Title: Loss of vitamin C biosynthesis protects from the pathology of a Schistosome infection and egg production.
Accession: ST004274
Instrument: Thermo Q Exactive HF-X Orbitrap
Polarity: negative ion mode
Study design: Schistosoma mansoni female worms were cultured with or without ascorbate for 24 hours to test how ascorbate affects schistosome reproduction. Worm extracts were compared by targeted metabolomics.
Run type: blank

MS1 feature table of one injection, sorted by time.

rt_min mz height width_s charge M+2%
2.67 135.974 2.4e5 9 - -
2.67 179.071 2.3e5 14 - -
2.67 197.049 2.2e5 13 - -
2.67 308.187 2.2e5 14 - -
2.67 239.970 2.2e5 6 - -
2.67 114.926 2.2e5 13 - -
2.67 141.092 1.3e5 6 - -
2.67 182.046 1.2e5 13 - -
2.69 282.208 7.2e5 8 1 -
2.69 136.000 5.4e5 6 - -
2.69 218.049 3.1e5 5 - -
2.69 199.028 2.9e5 7 - -
2.69 193.048 2.2e5 5 - -
2.69 431.068 1.6e5 7 - -
2.69 239.140 1.2e5 14 - -
2.71 498.289 1.3e6 6 1 -
2.71 79.958 1.2e6 6 - -
2.71 129.019 1.1e6 7 - -
2.71 199.007 9.5e5 5 - -
2.71 117.034 9.3e5 6 - -
2.71 162.903 8.8e5 5 - -
2.71 157.087 8.7e5 7 - -
2.71 95.025 8.6e5 5 - -
2.71 149.061 8.2e5 5 - -
2.71 145.087 7.5e5 6 - -
2.71 209.989 7.5e5 3 - -
2.71 154.087 7.3e5 5 - -
2.71 415.095 7.3e5 8 1 -
2.71 163.076 7.1e5 5 - -
2.71 332.174 6.3e5 11 - -
2.71 164.900 5.6e5 5 - -
2.71 283.119 5.2e5 8 - -
2.71 85.004 5.2e5 135 - -
2.71 99.008 5.0e5 7 - -
2.71 199.098 5.0e5 5 - -
2.71 74.007 4.7e5 6 - -
2.71 208.098 4.7e5 5 - -
2.71 151.040 4.7e5 5 - -
2.71 96.960 4.4e5 17 - -
2.71 123.056 4.3e5 5 - -
2.71 215.093 4.2e5 5 - -
2.71 188.952 4.2e5 3 - -
2.71 184.991 4.0e5 3 - -
2.71 199.109 3.8e5 5 - -
2.71 127.076 3.8e5 5 - -
2.71 173.118 3.8e5 8 - -
2.71 133.992 3.7e5 5 - -
2.71 185.082 3.6e5 8 - -
2.71 158.061 3.5e5 6 - -
2.71 429.079 3.5e5 6 - -
2.71 195.066 3.5e5 5 - -
2.71 269.104 3.4e5 6 - -
2.71 225.407 3.3e5 16 - -
2.71 240.161 3.2e5 5 - -
2.71 173.082 3.2e5 10 - -
2.71 172.012 3.0e5 5 - -
2.71 544.179 2.6e5 7 - -
2.71 183.103 2.5e5 3 - -
2.71 159.103 2.5e5 7 - -
2.71 181.018 2.4e5 7 - -
2.71 93.035 2.2e5 11 - -
2.71 210.065 2.2e5 5 - -
2.71 300.492 2.1e5 16 - -
2.71 227.093 2.0e5 8 - -
2.71 276.111 2.0e5 6 - -
2.71 318.159 2.0e5 6 - -
2.71 156.912 1.9e5 13 - -
2.71 169.087 1.8e5 11 - -
2.71 182.955 1.6e5 14 - -
2.71 193.046 1.6e5 5 - -
2.71 271.888 1.5e5 19 - -
2.71 241.145 1.5e5 25 - -
2.71 183.033 1.4e5 8 - -
2.71 239.093 1.4e5 6 - -
2.71 99.045 1.3e5 23 - -
2.71 201.113 1.2e5 9 - -
2.71 77.830 1.1e5 18 - -
2.71 326.197 9.3e4 11 - -
2.73 580.362 1.4e6 5 1 -
2.73 480.309 1.3e6 6 1 -
2.73 366.081 1.1e6 6 1 -
2.73 508.341 1.0e6 6 - -
2.73 249.078 9.7e5 6 2 -
2.73 327.181 6.5e5 8 1 -
2.73 506.325 6.5e5 6 - -
2.73 164.035 5.5e5 7 - -
2.73 578.346 5.1e5 5 - -
2.73 237.125 3.6e5 8 - -
2.73 437.267 3.1e5 5 - -
2.73 122.024 2.9e5 9 - -
2.73 169.098 2.9e5 30 - -
2.73 187.098 2.8e5 7 - -
2.73 391.286 2.6e5 5 - -
2.73 260.096 2.4e5 3 - -
2.73 478.294 2.2e5 3 - -
2.73 504.309 2.1e5 5 - -
2.73 228.161 2.1e5 8 - -
2.73 112.012 2.0e5 5 - -
2.73 165.056 2.0e5 8 - -
2.73 268.192 1.3e5 8 - -
2.75 226.120 1.6e6 6 - -
2.75 386.146 1.5e6 6 1 -
2.75 241.072 7.1e5 6 - -
2.75 240.135 5.8e5 5 - -
2.75 226.018 5.5e5 8 - -
2.75 131.071 4.8e5 27 - -
2.75 218.103 4.2e5 37 - -
2.75 362.102 4.0e5 5 - -
2.75 206.082 3.6e5 5 - -
2.75 180.957 3.0e5 15 - -
2.75 203.104 2.9e5 29 - -
2.75 177.040 2.6e5 3 - -
2.75 151.051 2.0e5 10 - -
2.75 114.056 1.8e5 18 - -
2.75 355.074 1.8e5 8 - -
2.75 183.077 1.7e5 6 - -
2.75 229.083 1.4e5 9 - -
2.75 201.077 1.2e5 14 - -
2.75 257.078 1.0e5 6 - -
2.77 125.035 8.4e5 6 - -
2.77 120.035 6.9e5 54 - -
2.77 156.001 6.3e5 41 - -
2.77 217.048 6.1e5 29 - -
2.77 241.083 5.8e5 7 - -
2.77 88.004 5.6e5 13 - -
2.77 217.119 4.8e5 32 - -
2.77 231.033 3.6e5 8 - -
2.77 145.051 2.8e5 52 - -
2.77 301.104 2.7e5 7 - -
2.77 157.051 2.2e5 38 - -
2.77 260.104 2.1e5 7 - -
2.77 149.024 1.9e5 7 - -
2.77 231.135 1.9e5 42 - -
2.77 164.072 1.8e5 54 - -
2.77 87.020 1.6e5 6 - -
2.77 258.146 1.3e5 14 - -
2.77 211.028 1.2e5 16 - -
2.77 204.904 1.1e5 39 - -
2.77 272.098 1.0e5 44 - -
2.77 194.049 1.0e5 48 - -
2.79 96.977 3.0e5 21 - -
2.79 156.005 3.0e5 38 - -
2.79 169.017 1.9e5 39 - -
2.79 163.062 1.2e5 39 - -
2.81 208.009 1.7e5 27 - -
2.81 94.963 1.2e5 9 - -
2.81 126.019 8.7e4 18 - -
2.81 135.916 8.5e4 16 - -
2.83 234.102 7.5e4 13 - -
2.84 331.003 7.9e4 8 - -
2.86 194.940 7.2e4 7 - -
2.88 307.112 1.1e6 23 - -
2.88 249.136 7.2e5 17 1 -
2.88 290.068 4.0e5 42 - -
2.88 223.020 2.9e5 38 - -
2.88 248.057 2.7e5 46 - -
2.88 147.066 2.7e5 47 - -
2.88 153.067 2.0e5 14 - -
2.88 224.104 1.6e5 13 - -
2.88 254.961 1.3e5 46 - -
2.88 459.327 1.2e5 14 - -
2.88 162.893 1.1e5 11 - -
2.88 201.125 1.1e5 32 - -
2.88 315.108 1.0e5 11 - -
2.88 269.081 1.0e5 8 - -
2.88 135.048 9.9e4 9 - -
2.88 292.047 9.4e4 22 - -
2.88 276.943 7.1e4 17 - -
2.90 76.970 1.1e6 44 - -
2.90 187.109 4.7e5 33 - -
2.90 227.104 4.2e5 46 1 -
2.90 152.986 3.7e5 16 - -
2.90 169.834 3.4e5 6 - -
2.90 229.135 3.1e5 24 - -
2.90 255.237 2.3e5 31 - -
2.90 215.982 2.0e5 18 - -
2.90 419.153 1.9e5 18 - -
2.90 266.024 1.7e5 16 - -
2.90 352.105 1.6e5 30 - -
2.90 314.928 1.4e5 30 - -
2.90 238.095 1.3e5 34 - -
2.90 346.133 1.3e5 30 - -
2.90 171.832 1.1e5 14 - -
2.90 227.140 1.0e5 25 - -
2.90 165.067 9.3e4 15 - -
2.90 204.913 9.2e4 10 - -
2.90 324.036 8.9e4 9 - -
2.90 94.030 8.5e4 20 - -
2.90 105.019 8.3e4 9 - -
2.90 268.021 7.4e4 11 - -
2.90 77.970 7.1e4 9 - -
2.94 83.025 6.1e5 5 - -
2.94 99.020 1.3e5 20 - -
2.94 140.986 1.0e5 7 - -
2.94 305.023 9.4e4 21 - -
2.94 227.165 8.5e4 15 - -
2.94 212.104 7.3e4 18 - -
2.96 156.991 1.3e6 19 - -
2.96 255.225 8.5e4 11 - -
2.96 242.985 8.1e4 21 - -
